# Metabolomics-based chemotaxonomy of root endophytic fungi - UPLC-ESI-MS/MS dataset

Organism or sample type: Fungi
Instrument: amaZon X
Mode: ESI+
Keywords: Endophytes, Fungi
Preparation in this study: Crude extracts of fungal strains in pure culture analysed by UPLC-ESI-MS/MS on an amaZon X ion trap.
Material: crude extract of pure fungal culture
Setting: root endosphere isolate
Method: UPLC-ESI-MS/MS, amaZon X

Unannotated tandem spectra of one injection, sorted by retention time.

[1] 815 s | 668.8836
large [> 33 %]: 283.2312,311.1465,332.9622,470.9256,499.1406,531.3815,623.1985,649.1970,650.5090
medium [8–33 %]: 471.0876

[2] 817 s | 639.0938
large [> 33 %]: 283.0443,284.1050,311.1362,449.0675,579.4821,619.5575,621.4752,637.4086
medium [8–33 %]: 328.2703,619.1467

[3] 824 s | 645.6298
large [> 33 %]: 463.1641,519.1096,563.2220,591.2719,627.2348,628.4948,629.3162
medium [8–33 %]: 210.0529,425.0597,441.1390

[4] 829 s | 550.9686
large [> 33 %]: 298.2022
medium [8–33 %]: 296.1909,299.1537,504.9929,535.1469
small [≤ 8 %]: 326.7092,328.7358,427.0223,495.2538,522.2451

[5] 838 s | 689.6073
large [> 33 %]: 549.4608,653.3443,671.4270
medium [8–33 %]: 279.0843,454.1346,477.1642,503.1637,512.3353,561.2405,672.4526

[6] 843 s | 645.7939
large [> 33 %]: 210.0221,320.1155,490.2403,547.0956,548.2093,562.4221,563.1078,600.3975,627.4905,628.4082

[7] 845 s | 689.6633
large [> 33 %]: 309.2132,481.0219,499.2406,563.2897,602.3347,607.2208,615.3997,619.2719,646.4921,671.3868

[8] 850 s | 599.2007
large [> 33 %]: 436.1526,475.0644,476.1020,516.9721,518.0611,518.3425,519.0698,580.3409,594.4532
medium [8–33 %]: 517.1975

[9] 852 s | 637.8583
large [> 33 %]: 554.2350,555.2391,556.2668,577.2758,621.2977
medium [8–33 %]: 289.0529,340.1155,552.9996,553.1853,618.3539

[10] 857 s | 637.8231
large [> 33 %]: 310.9935,381.1399,382.1171,451.0991,555.1782,600.4286,619.3900
medium [8–33 %]: 383.0844,576.3969,601.4182

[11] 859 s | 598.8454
large [> 33 %]: 207.8343,216.9280,220.0842,311.2061,317.0220,366.0537,468.2406,511.2722,515.2413,520.6779

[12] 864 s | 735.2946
large [> 33 %]: 501.1938,519.2345,653.3057,654.3514
medium [8–33 %]: 385.1156,386.1479,502.2218,520.1363,654.0248,655.1862
